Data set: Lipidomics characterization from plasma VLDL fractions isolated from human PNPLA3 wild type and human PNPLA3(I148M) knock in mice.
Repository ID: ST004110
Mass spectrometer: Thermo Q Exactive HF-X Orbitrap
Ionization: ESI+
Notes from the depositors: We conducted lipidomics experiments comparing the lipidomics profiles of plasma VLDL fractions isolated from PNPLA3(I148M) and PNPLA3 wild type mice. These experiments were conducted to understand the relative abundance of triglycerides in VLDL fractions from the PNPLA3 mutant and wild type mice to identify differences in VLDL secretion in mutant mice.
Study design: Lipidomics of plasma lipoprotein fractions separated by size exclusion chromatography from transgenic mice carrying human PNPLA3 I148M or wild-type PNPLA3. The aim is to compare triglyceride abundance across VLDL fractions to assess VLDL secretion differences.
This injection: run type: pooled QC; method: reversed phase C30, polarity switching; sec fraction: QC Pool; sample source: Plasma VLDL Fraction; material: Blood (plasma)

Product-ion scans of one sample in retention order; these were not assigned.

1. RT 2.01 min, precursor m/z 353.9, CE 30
ProductMz,RelativeIntensity
50.1,264
57.0,255
60.3,247
78.0,297
89.1,260
93.6,258
93.6,276
95.3,254
103.4,296
115.3,250
116.2,314
132.2,264
161.6,313
171.1,303
222.5,999
222.5,319
225.1,403
313.7,310

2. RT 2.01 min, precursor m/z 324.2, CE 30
ProductMz,RelativeIntensity
51.6,235
56.1,266
56.4,277
61.6,259
62.8,255
72.0,240
77.3,243
81.5,253
84.6,252
103.3,235
123.2,244
135.0,278
144.5,238
174.6,319
185.9,231
223.3,999
231.1,257
301.5,455

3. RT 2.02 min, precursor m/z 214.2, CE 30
ProductMz,RelativeIntensity
53.0,895
53.7,814
55.6,860
65.6,857
68.1,954
77.1,994
77.2,955
77.3,865
78.0,839
86.3,933
93.8,885
98.9,999
98.9,883
109.9,935
121.5,907
158.6,983
160.5,857
175.1,939

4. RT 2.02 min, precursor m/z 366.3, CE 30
ProductMz,RelativeIntensity
52.1,224
57.2,201
60.5,232
60.5,208
62.9,236
68.2,217
68.9,211
71.5,220
74.1,245
115.0,203
152.4,225
179.3,213
184.8,199
209.6,275
220.7,240
221.5,999
282.8,207
301.5,264

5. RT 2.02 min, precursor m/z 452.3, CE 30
ProductMz,RelativeIntensity
55.8,226
62.8,229
65.5,244
68.2,266
68.3,239
70.9,227
73.5,233
74.2,275
105.9,254
110.4,282
112.9,226
221.1,715
221.1,999
301.5,254
301.5,567
329.0,251
340.5,262
388.7,304

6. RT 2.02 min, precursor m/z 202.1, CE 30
ProductMz,RelativeIntensity
54.4,779
58.4,950
60.4,705
63.5,917
64.2,845
65.8,999
68.7,817
74.1,796
85.3,816
99.1,776
103.3,893
123.8,873
126.5,834
140.4,804

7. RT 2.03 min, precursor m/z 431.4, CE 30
ProductMz,RelativeIntensity
62.8,521
72.0,558
73.2,573
80.7,602
82.0,586
84.2,601
86.9,604
88.3,503
88.3,502
95.0,539
102.1,726
210.4,641
225.4,999
256.4,634
278.8,514
280.3,504
301.5,882
378.5,599

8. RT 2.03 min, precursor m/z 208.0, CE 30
ProductMz,RelativeIntensity
62.5,892
62.8,847
64.6,958
64.9,813
65.2,796
65.3,908
65.7,862
77.3,999
77.3,885
80.3,797
85.1,810
109.0,842
113.0,886
120.4,847
120.8,963
125.3,845
156.5,886
172.4,868

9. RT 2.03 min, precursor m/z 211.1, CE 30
ProductMz,RelativeIntensity
63.4,898
66.0,882
66.0,845
67.9,780
68.7,999
83.7,915
85.3,820
102.1,953
110.2,679
117.8,792
126.3,813
155.7,895

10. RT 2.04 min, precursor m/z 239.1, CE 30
ProductMz,RelativeIntensity
58.6,602
58.6,745
65.7,684
65.9,614
66.7,652
68.8,651
74.6,656
81.0,612
82.6,659
85.1,669
92.9,730
123.1,601
123.8,651
128.0,629
128.1,624
198.8,615
214.6,738
224.5,999

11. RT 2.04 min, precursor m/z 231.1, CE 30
ProductMz,RelativeIntensity
62.8,356
63.0,287
65.2,279
66.3,313
68.0,332
70.9,305
77.3,288
80.6,357
80.8,348
87.2,296
99.0,288
109.0,307
114.7,289
148.8,281
190.5,334
203.7,326
224.2,999

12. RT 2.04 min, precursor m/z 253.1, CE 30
ProductMz,RelativeIntensity
65.5,256
65.5,225
66.8,252
68.2,297
68.2,236
68.2,238
68.2,232
68.2,274
77.4,255
79.5,228
99.7,237
118.7,319
123.9,261
133.4,293
174.7,259
220.8,242
221.6,999
221.6,480

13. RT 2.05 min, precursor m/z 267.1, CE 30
ProductMz,RelativeIntensity
55.6,471
62.9,555
65.3,653
68.1,546
68.1,564
70.9,695
74.0,553
77.2,611
77.3,540
81.7,481
95.1,514
119.2,500
133.4,470
146.3,523
153.1,515
173.6,520
224.8,941
224.8,999

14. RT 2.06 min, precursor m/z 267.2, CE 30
ProductMz,RelativeIntensity
53.5,580
54.4,592
57.2,555
78.0,557
87.3,593
98.6,510
110.4,538
115.3,531
119.1,520
132.3,586
137.0,524
137.7,545
174.6,483
181.5,549
185.9,613
213.1,609
216.0,688
223.9,999

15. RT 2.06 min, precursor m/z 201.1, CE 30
ProductMz,RelativeIntensity
58.7,769
59.9,849
63.0,825
63.3,745
65.5,756
67.9,770
68.1,845
71.1,881
73.1,750
74.0,897
74.2,999
77.4,918
77.5,800
78.6,922
78.7,824
97.0,749
150.3,865
164.5,791

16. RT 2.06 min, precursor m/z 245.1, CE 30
ProductMz,RelativeIntensity
54.3,191
59.2,181
59.8,176
62.9,202
63.0,214
65.5,202
65.5,235
66.6,182
71.1,225
73.4,220
77.2,240
88.5,211
100.9,229
107.5,206
119.5,225
124.0,204
207.1,212
222.8,999

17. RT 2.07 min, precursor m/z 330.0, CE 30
ProductMz,RelativeIntensity
50.9,432
62.9,398
68.1,410
89.7,457
92.7,560
92.7,451
103.7,449
104.7,435
109.4,469
122.6,425
134.3,469
146.0,415
147.8,427
155.8,433
223.3,999
232.9,453
289.4,421
301.5,647

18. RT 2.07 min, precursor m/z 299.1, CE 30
ProductMz,RelativeIntensity
50.6,198
65.5,178
68.2,207
68.2,217
71.1,176
71.9,169
84.5,237
94.8,155
107.1,157
108.5,163
111.0,162
111.2,165
128.4,166
134.7,182
220.9,521
220.9,999

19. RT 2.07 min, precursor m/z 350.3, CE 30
ProductMz,RelativeIntensity
63.5,396
67.9,471
68.7,414
70.7,440
76.1,407
77.9,395
100.2,402
126.8,427
141.9,582
151.0,473
151.5,448
168.4,466
208.9,441
222.5,999
222.5,496
258.4,447
301.5,590
312.1,422

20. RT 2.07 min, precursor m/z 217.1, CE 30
ProductMz,RelativeIntensity
50.8,768
56.1,789
62.8,826
65.4,714
65.4,815
65.4,741
67.2,771
68.7,799
70.9,733
74.0,999
75.7,735
75.9,725
77.1,794
77.3,798
88.4,815
113.9,756
117.3,766
158.2,800

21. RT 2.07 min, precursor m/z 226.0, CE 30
ProductMz,RelativeIntensity
57.4,124
62.1,117
63.0,116
65.4,128
65.5,114
68.1,126
68.3,129
77.4,144
80.7,121
84.6,143
88.1,122
91.1,154
99.6,114
101.5,118
102.2,106
134.3,120
191.3,123
220.9,999

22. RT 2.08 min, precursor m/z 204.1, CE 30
ProductMz,RelativeIntensity
50.5,635
62.9,749
65.4,649
65.4,827
65.6,633
66.1,775
68.1,699
68.1,999
74.1,834
75.0,662
75.8,638
77.3,655
93.4,683
114.0,744
114.0,829
131.2,680
146.4,645
193.4,751

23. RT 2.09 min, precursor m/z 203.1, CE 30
ProductMz,RelativeIntensity
50.4,711
50.7,774
52.5,938
56.6,805
56.8,713
68.4,832
70.9,999
77.2,735
78.4,812
84.3,819
95.1,874
96.1,849
97.2,856
121.7,768
145.8,893
162.6,821
194.2,778
198.8,844

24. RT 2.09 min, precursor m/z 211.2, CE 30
ProductMz,RelativeIntensity
58.7,675
65.3,997
67.0,739
67.9,999
73.1,736
73.8,770
77.2,745
84.3,693
84.5,717
91.8,739
102.1,767
117.9,815
129.7,836
131.5,859
159.3,805
194.7,935
199.3,861
208.7,812

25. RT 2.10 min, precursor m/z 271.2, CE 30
ProductMz,RelativeIntensity
57.0,577
71.4,524
80.8,465
88.9,581
106.0,439
129.0,510
134.3,556
143.3,535
169.1,501
215.6,529
223.8,999
225.1,627
236.3,600

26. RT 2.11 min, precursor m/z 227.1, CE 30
ProductMz,RelativeIntensity
51.6,704
62.9,999
65.4,657
66.4,779
68.1,841
68.1,804
72.0,809
77.2,727
92.7,822
97.2,821
105.9,705
118.2,749
119.7,758
152.4,719
181.0,726
219.8,691

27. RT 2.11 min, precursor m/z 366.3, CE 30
ProductMz,RelativeIntensity
50.4,232
56.6,243
65.1,274
65.4,231
65.6,213
68.2,238
71.2,211
74.2,242
80.2,219
123.0,243
155.7,224
167.9,275
221.1,554
221.1,999
231.4,213
251.4,239
254.6,250
301.5,407

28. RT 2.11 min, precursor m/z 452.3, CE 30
ProductMz,RelativeIntensity
56.7,791
60.5,919
64.1,714
70.9,927
77.3,770
96.1,638
96.9,855
108.5,648
112.4,723
117.9,677
119.3,685
119.7,790
133.6,830
225.6,999
290.7,743

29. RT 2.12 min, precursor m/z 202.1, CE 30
ProductMz,RelativeIntensity
59.8,703
62.9,939
65.3,960
68.1,999
73.9,800
80.8,786
81.9,795
84.4,829
84.4,938
88.7,717
99.9,743
101.4,764
102.1,934
114.5,809
120.0,850
124.1,911
131.8,716
141.9,762

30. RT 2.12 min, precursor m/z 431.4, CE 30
ProductMz,RelativeIntensity
57.6,225
65.5,244
71.2,236
75.8,216
76.4,215
85.1,247
93.1,292
174.6,279
183.3,233
198.6,258
199.1,248
223.2,999
249.9,245
268.0,242
301.5,338
301.7,251
308.8,234
340.6,252

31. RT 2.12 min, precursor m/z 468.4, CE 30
ProductMz,RelativeIntensity
62.9,203
63.0,197
64.0,200
65.5,219
67.0,209
68.2,210
71.0,226
76.0,232
80.8,252
127.1,199
133.6,200
222.1,999
247.6,208
265.5,208
301.5,280
334.9,200
397.6,203
416.9,231

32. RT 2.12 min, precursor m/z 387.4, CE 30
ProductMz,RelativeIntensity
60.0,457
60.5,501
61.0,424
61.9,482
65.3,454
65.3,463
68.0,532
68.1,502
86.0,534
98.4,506
145.3,492
176.6,496
225.4,543
225.4,999
257.1,477

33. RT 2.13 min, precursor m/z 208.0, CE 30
ProductMz,RelativeIntensity
52.0,691
55.2,637
60.6,654
61.5,742
63.4,830
67.2,728
68.6,673
71.4,637
71.4,698
91.5,675
93.2,725
106.5,999
145.2,651
158.8,692
189.9,843
190.3,721
195.7,668
197.0,743

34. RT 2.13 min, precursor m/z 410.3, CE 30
ProductMz,RelativeIntensity
51.0,387
55.1,411
60.4,384
62.9,422
68.0,470
68.0,450
77.5,388
107.9,487
126.9,442
140.0,401
144.1,420
162.5,381
163.7,393
171.7,422
190.1,423
224.1,999
234.6,466
235.9,439

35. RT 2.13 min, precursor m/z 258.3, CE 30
ProductMz,RelativeIntensity
58.6,418
65.3,477
65.3,422
66.7,433
68.0,572
68.0,493
68.0,469
72.3,498
77.2,463
86.2,438
91.6,415
95.8,481
102.1,625
127.1,453
130.1,481
208.7,578
225.3,999
241.1,436

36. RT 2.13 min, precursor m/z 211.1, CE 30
ProductMz,RelativeIntensity
53.5,850
63.4,930
65.9,989
65.9,999
68.4,868
68.6,892
71.6,953
84.6,898
91.1,861
93.5,875
105.7,883
125.5,971
132.1,898
140.1,934
148.0,913
149.5,881
157.8,851
181.7,923

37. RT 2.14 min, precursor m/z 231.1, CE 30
ProductMz,RelativeIntensity
57.9,174
61.8,188
63.0,178
65.5,155
65.5,148
68.2,184
71.1,183
71.1,190
74.1,213
76.9,159
87.2,148
95.8,170
140.6,169
177.4,152
181.9,147
189.1,151
221.6,999
231.2,148

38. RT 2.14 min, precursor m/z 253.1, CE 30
ProductMz,RelativeIntensity
52.8,328
62.8,346
65.4,426
68.0,338
68.1,357
69.2,330
92.6,380
95.3,331
97.2,439
99.4,305
114.5,333
128.7,429
150.9,308
172.9,307
175.8,350
212.8,335
223.7,364
224.5,999

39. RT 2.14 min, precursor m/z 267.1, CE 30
ProductMz,RelativeIntensity
50.8,342
51.5,313
60.0,353
60.9,310
68.1,346
68.1,370
73.7,303
74.0,322
88.6,324
92.9,337
116.4,357
119.2,335
123.6,347
126.7,355
170.0,323
180.0,320
224.8,999
247.2,365

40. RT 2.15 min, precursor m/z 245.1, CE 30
ProductMz,RelativeIntensity
60.4,452
60.5,475
60.7,435
63.4,434
65.3,457
68.1,604
70.1,548
80.7,467
82.5,480
87.5,575
128.8,521
147.2,551
149.4,447
158.5,553
186.6,552
205.3,470
225.6,999
227.4,480

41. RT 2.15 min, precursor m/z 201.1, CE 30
ProductMz,RelativeIntensity
54.1,643
55.1,676
55.6,666
56.6,673
59.1,704
62.9,731
65.5,771
68.2,844
71.0,762
71.1,999
77.4,704
79.1,717
80.9,680
92.1,714
119.5,731
129.0,786
173.6,750
192.5,828

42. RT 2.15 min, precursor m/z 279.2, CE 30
ProductMz,RelativeIntensity
51.5,780
53.7,899
56.4,838
56.7,713
60.3,891
63.8,687
68.0,999
70.8,988
77.9,812
80.6,906
147.7,715
173.5,795
191.8,714
203.7,785
206.1,912
235.6,855
258.7,735
266.1,793

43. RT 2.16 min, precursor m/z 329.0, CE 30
ProductMz,RelativeIntensity
50.1,221
65.5,280
68.2,238
72.0,219
80.8,215
80.9,294
88.5,224
99.0,244
110.3,206
115.3,271
124.5,215
194.2,228
194.6,235
220.9,999
220.9,652
301.5,345
301.5,325
303.0,259

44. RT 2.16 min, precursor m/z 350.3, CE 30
ProductMz,RelativeIntensity
61.0,256
61.1,281
63.7,289
66.3,282
68.8,254
68.8,274
81.7,282
85.2,280
91.1,336
102.6,281
119.7,250
137.7,283
205.4,285
222.5,282
222.5,999
222.6,322
225.0,254
225.1,318

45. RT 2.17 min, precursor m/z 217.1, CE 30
ProductMz,RelativeIntensity
51.3,708
62.8,716
62.8,723
62.9,751
62.9,945
65.4,657
65.4,762
71.0,772
71.0,809
77.3,896
81.6,654
84.4,747
87.7,668
102.1,999
114.8,673
156.9,714
165.9,782
192.5,715

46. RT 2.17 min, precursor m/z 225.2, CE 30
ProductMz,RelativeIntensity
62.9,199
63.0,211
88.4,192
151.1,209
222.7,999

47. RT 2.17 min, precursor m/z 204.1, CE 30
ProductMz,RelativeIntensity
52.6,817
55.2,831
60.6,739
60.7,878
62.7,752
62.7,779
63.0,819
67.1,804
68.2,967
70.2,783
71.1,970
74.4,919
166.0,873
184.6,999
186.2,876
199.4,918

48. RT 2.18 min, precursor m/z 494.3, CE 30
ProductMz,RelativeIntensity
57.4,167
64.2,138
68.2,174
74.0,156
84.0,148
91.9,137
95.3,156
95.4,138
98.7,162
149.7,149
156.7,143
189.2,161
221.0,273
221.0,999
301.5,154
301.5,199
332.0,142
426.9,141

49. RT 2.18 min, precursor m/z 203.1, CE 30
ProductMz,RelativeIntensity
57.3,709
58.1,746
62.0,751
62.9,761
63.0,933
66.6,685
67.1,652
68.2,892
68.2,900
68.2,999
100.7,799
166.0,793
203.2,780

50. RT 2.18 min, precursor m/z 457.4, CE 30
ProductMz,RelativeIntensity
62.7,353
62.7,370
62.8,403
64.6,385
65.3,344
73.9,390
93.2,332
96.3,336
106.5,366
109.4,397
114.3,359
201.7,383
267.7,360
278.3,391
301.5,434
301.5,999
332.9,432
402.3,433

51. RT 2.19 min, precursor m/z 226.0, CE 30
ProductMz,RelativeIntensity
52.4,817
55.1,732
57.7,730
59.9,801
63.4,844
63.4,827
63.5,811
70.7,816
71.5,830
71.6,694
80.7,890
94.5,804
105.1,903
127.8,999
156.9,836
182.9,944
214.7,749

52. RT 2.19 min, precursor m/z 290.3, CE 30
ProductMz,RelativeIntensity
52.1,417
58.9,381
66.0,426
66.9,376
67.9,418
78.4,452
82.1,423
103.3,454
130.2,446
159.3,379
212.1,506
223.4,999
223.4,478
225.1,571
229.4,376
251.4,424

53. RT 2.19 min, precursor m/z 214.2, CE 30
ProductMz,RelativeIntensity
51.0,756
55.3,734
58.0,709
65.1,674
68.3,893
71.1,999
72.2,702
76.1,719
77.6,730
89.8,804
136.5,721
169.9,848
170.6,692

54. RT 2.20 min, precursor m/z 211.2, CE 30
ProductMz,RelativeIntensity
57.2,715
70.9,959
80.6,999
84.8,712
86.3,867
156.5,822
193.5,859

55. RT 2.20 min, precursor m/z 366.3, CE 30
ProductMz,RelativeIntensity
59.8,156
62.3,159
63.0,169
68.2,208
71.0,172
77.4,163
89.7,176
102.4,156
127.2,159
131.1,164
136.4,179
193.2,166
202.4,164
221.5,999
249.7,163
265.6,165
271.7,162
301.5,319

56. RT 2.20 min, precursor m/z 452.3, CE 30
ProductMz,RelativeIntensity
62.8,468
62.9,404
65.4,393
68.0,487
77.2,503
80.4,499
84.4,444
84.4,543
94.2,441
122.1,425
172.5,433
197.7,411
211.2,506
218.1,440
223.8,999
251.5,406
301.5,535
338.8,565

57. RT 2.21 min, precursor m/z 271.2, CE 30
ProductMz,RelativeIntensity
59.8,188
62.8,237
68.0,229
77.1,196
77.2,209
96.0,206
98.7,225
109.3,221
110.6,204
151.7,253
218.9,227
222.0,999

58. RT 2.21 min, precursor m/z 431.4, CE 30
ProductMz,RelativeIntensity
65.4,496
80.8,537
88.7,512
95.2,490
117.6,577
138.1,663
143.3,510
166.9,550
193.0,522
225.6,999
235.7,530
240.9,493
266.7,540
294.2,681
301.5,586
332.0,504
343.1,548
361.8,509

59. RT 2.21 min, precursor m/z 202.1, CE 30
ProductMz,RelativeIntensity
56.6,572
60.0,660
60.6,611
62.4,579
62.9,858
63.0,764
65.5,907
66.4,615
69.5,620
71.0,999
71.1,676
89.9,592
92.8,616
102.1,835
102.4,648
129.1,773
155.7,782
199.7,628

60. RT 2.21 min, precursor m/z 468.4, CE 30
ProductMz,RelativeIntensity
53.2,288
53.4,220
57.6,220
60.7,235
62.7,277
64.9,248
65.2,262
65.2,295
65.2,271
65.4,339
68.0,291
133.3,236
142.0,241
197.4,270
222.5,247
223.2,999
264.2,251
293.5,241

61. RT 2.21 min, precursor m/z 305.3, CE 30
ProductMz,RelativeIntensity
57.2,356
63.3,336
63.4,381
63.4,466
64.3,388
68.2,340
68.4,363
68.7,440
72.6,400
77.9,481
81.7,364
84.2,337
103.0,395
108.7,346
186.4,366
204.6,379
223.2,999
227.5,385

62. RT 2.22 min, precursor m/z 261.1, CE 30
ProductMz,RelativeIntensity
51.2,237
57.3,256
62.7,228
62.9,239
68.0,255
68.1,264
74.1,267
77.5,326
88.4,283
90.1,251
99.2,291
113.4,277
121.9,297
221.3,891
221.3,999
238.7,261
241.6,238
250.7,221

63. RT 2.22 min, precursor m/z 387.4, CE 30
ProductMz,RelativeIntensity
50.1,320
62.9,262
62.9,261
62.9,276
65.5,268
68.2,262
68.2,291
71.0,322
73.2,270
74.1,269
88.6,284
89.4,268
103.5,269
119.5,266
221.1,877
221.1,999
301.5,455
325.0,266

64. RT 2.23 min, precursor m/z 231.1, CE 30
ProductMz,RelativeIntensity
58.0,292
59.6,323
62.8,298
64.9,307
65.4,292
65.5,294
65.5,354
68.1,393
68.2,320
74.1,267
97.5,322
132.9,333
146.5,324
219.2,342
224.2,999

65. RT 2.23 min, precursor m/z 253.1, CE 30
ProductMz,RelativeIntensity
56.0,300
62.6,310
63.0,248
65.3,253
68.2,325
68.2,400
77.4,250
94.9,255
99.0,301
101.1,259
102.1,302
122.8,254
170.5,269
183.5,316
221.6,664
221.6,999
233.5,289
245.2,248

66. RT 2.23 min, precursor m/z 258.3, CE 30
ProductMz,RelativeIntensity
62.7,267
62.8,278
62.8,301
62.9,332
63.2,287
65.7,281
71.0,320
74.0,270
75.0,281
77.7,267
79.5,267
133.5,322
153.0,287
171.8,315
204.8,340
213.0,277
221.9,630
221.9,999

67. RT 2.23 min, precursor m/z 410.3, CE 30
ProductMz,RelativeIntensity
63.2,289
66.0,350
66.9,273
68.7,316
68.7,295
77.4,271
78.0,302
79.1,268
93.1,320
108.5,275
109.9,269
129.6,276
198.5,296
221.9,519
221.9,999
238.4,305
321.3,349
369.4,302

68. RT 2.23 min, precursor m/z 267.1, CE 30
ProductMz,RelativeIntensity
53.0,438
65.3,448
66.2,453
70.9,543
73.6,450
74.0,431
74.0,437
80.7,511
102.1,755
117.8,432
122.7,440
127.5,481
147.8,456
204.0,433
214.7,452
224.5,460
224.5,999
235.3,455

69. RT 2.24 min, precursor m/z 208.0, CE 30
ProductMz,RelativeIntensity
56.0,786
89.0,863
91.1,851
96.1,887
103.1,866
106.3,896
144.9,883
149.2,808
160.7,836
193.6,886
202.0,999

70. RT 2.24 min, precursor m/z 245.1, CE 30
ProductMz,RelativeIntensity
61.0,440
65.4,419
66.4,528
68.1,450
73.9,478
74.0,533
77.2,408
132.1,492
165.3,430
170.6,459
225.6,999

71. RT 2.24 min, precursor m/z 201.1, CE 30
ProductMz,RelativeIntensity
50.8,603
52.1,660
62.1,753
63.0,999
65.5,723
68.2,900
80.3,651
90.0,793
102.4,693
139.8,679
165.0,695

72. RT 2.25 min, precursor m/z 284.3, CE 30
ProductMz,RelativeIntensity
50.3,131
63.0,149
68.5,149
76.5,112
82.3,124
82.7,135
102.4,149
107.7,138
114.2,155
143.1,128
150.1,142
186.1,129
220.9,999
226.0,135

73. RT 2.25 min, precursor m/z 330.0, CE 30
ProductMz,RelativeIntensity
50.3,285
56.7,283
59.0,371
62.9,375
65.3,384
70.9,333
77.2,350
80.7,329
110.4,312
123.5,321
130.0,358
222.5,999
267.7,306
292.6,330
318.8,341
325.4,374

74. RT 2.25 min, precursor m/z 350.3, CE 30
ProductMz,RelativeIntensity
51.4,375
51.7,370
62.8,393
64.9,344
65.4,358
77.2,423
77.2,389
84.4,488
105.5,430
122.3,401
160.8,407
160.9,376
225.3,999
225.4,585
228.8,486
235.8,417
